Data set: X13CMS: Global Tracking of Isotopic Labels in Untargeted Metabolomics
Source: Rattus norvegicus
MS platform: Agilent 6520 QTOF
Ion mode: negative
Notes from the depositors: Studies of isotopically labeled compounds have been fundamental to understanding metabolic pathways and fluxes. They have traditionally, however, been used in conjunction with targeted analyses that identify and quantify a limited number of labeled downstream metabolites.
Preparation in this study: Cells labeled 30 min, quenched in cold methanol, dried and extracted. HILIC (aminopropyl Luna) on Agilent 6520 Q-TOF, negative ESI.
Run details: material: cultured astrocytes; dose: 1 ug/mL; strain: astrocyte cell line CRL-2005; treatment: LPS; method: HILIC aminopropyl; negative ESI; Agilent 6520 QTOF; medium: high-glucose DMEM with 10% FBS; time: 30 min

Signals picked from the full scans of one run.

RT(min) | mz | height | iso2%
18.85 | 736.776 | 2.9e3 | -
18.87 | 479.972 | 5.6e3 | -
18.87 | 456.850 | 4.4e3 | -
18.88 | 186.037 | 7.0e3 | -
18.88 | 680.810 | 4.0e3 | -
18.88 | 738.781 | 2.9e3 | -
18.88 | 679.866 | 2.7e3 | -
18.88 | 763.914 | 2.7e3 | -
18.88 | 297.065 | 2.6e3 | -
18.88 | 495.906 | 2.5e3 | -
18.90 | 681.933 | 3.4e3 | -
18.90 | 575.900 | 2.9e3 | -
18.90 | 421.943 | 2.7e3 | -
18.90 | 376.844 | 2.7e3 | -
18.90 | 180.060 | 2.6e3 | -
18.90 | 701.905 | 2.5e3 | -
18.90 | 611.812 | 2.5e3 | -
18.91 | 517.949 | 3.9e3 | -
18.91 | 372.848 | 3.9e3 | -
18.91 | 621.921 | 3.3e3 | -
18.91 | 537.928 | 3.1e3 | -
18.91 | 656.770 | 3.0e3 | -
18.91 | 297.984 | 2.5e3 | -
18.93 | 599.944 | 3.5e3 | -
18.93 | 539.926 | 3.1e3 | -
18.93 | 799.850 | 2.5e3 | -
18.95 | 340.012 | 1.0e4 | -
18.95 | 654.769 | 3.7e3 | -
18.95 | 737.840 | 2.8e3 | -
18.96 | 234.885 | 5.4e3 | -
18.96 | 275.105 | 4.6e3 | -
18.96 | 355.943 | 3.5e3 | -
18.96 | 220.037 | 3.2e3 | -
18.96 | 301.095 | 3.0e3 | -
18.96 | 775.818 | 2.7e3 | -
18.96 | 597.882 | 2.6e3 | -
18.96 | 273.046 | 2.5e3 | -
18.98 | 261.055 | 4.2e3 | -
18.98 | 454.851 | 3.3e3 | -
18.98 | 437.946 | 2.9e3 | -
18.98 | 553.861 | 2.5e3 | -
18.99 | 290.846 | 7.0e3 | -
18.99 | 177.011 | 5.5e3 | -
18.99 | 263.009 | 3.9e3 | -
18.99 | 704.839 | 2.9e3 | -
18.99 | 762.806 | 2.7e3 | -
19.01 | 133.980 | 9.8e3 | -
19.01 | 292.843 | 8.8e3 | -
19.01 | 374.846 | 4.8e3 | -
19.01 | 514.807 | 3.7e3 | -
19.01 | 260.008 | 2.9e3 | -
19.01 | 693.818 | 2.5e3 | -
19.02 | 457.925 | 3.5e3 | -
19.02 | 455.929 | 3.3e3 | -
19.02 | 120.054 | 2.6e3 | -
19.04 | 258.010 | 7.3e3 | -
19.04 | 295.988 | 6.6e3 | -
19.04 | 657.886 | 2.6e3 | -
19.04 | 250.055 | 2.6e3 | -
19.06 | 232.888 | 6.0e3 | -
19.06 | 315.968 | 5.7e3 | -
19.06 | 399.968 | 4.8e3 | -
19.06 | 294.094 | 4.0e3 | -
19.07 | 397.970 | 6.6e3 | -
19.07 | 344.135 | 4.6e3 | -
19.07 | 213.987 | 3.1e3 | -
19.07 | 329.902 | 3.1e3 | -
19.07 | 288.072 | 3.1e3 | -
19.09 | 353.944 | 5.1e3 | -
19.09 | 235.964 | 4.8e3 | -
19.09 | 291.925 | 4.0e3 | -
19.09 | 317.965 | 4.0e3 | -
19.09 | 373.926 | 3.5e3 | -
19.09 | 577.900 | 2.8e3 | -
19.09 | 269.086 | 2.8e3 | -
19.09 | 167.967 | 2.7e3 | -
19.10 | 330.120 | 1.3e4 | -
19.10 | 298.112 | 1.0e4 | -
19.10 | 165.970 | 6.8e3 | -
19.10 | 351.879 | 4.0e3 | -
19.10 | 375.924 | 3.4e3 | -
19.10 | 271.943 | 3.4e3 | -
19.10 | 411.902 | 2.7e3 | -
19.12 | 294.840 | 4.4e3 | -
19.12 | 349.883 | 3.4e3 | -
19.12 | 409.838 | 2.6e3 | -
19.13 | 233.966 | 6.8e3 | -
19.13 | 217.029 | 6.7e3 | -
19.15 | 461.987 | 2.7e3 | -
19.15 | 643.670 | 2.6e3 | -
19.16 | 413.900 | 2.7e3 | -
19.18 | 293.921 | 3.9e3 | -
19.21 | 331.898 | 3.0e3 | -
19.21 | 248.043 | 2.6e3 | -
19.23 | 249.039 | 8.4e3 | -
19.23 | 517.942 | 3.8e3 | -
19.23 | 263.045 | 3.3e3 | -
19.26 | 877.496 | 2.7e3 | -
19.26 | 672.680 | 2.6e3 | -
19.27 | 242.074 | 5.4e3 | -
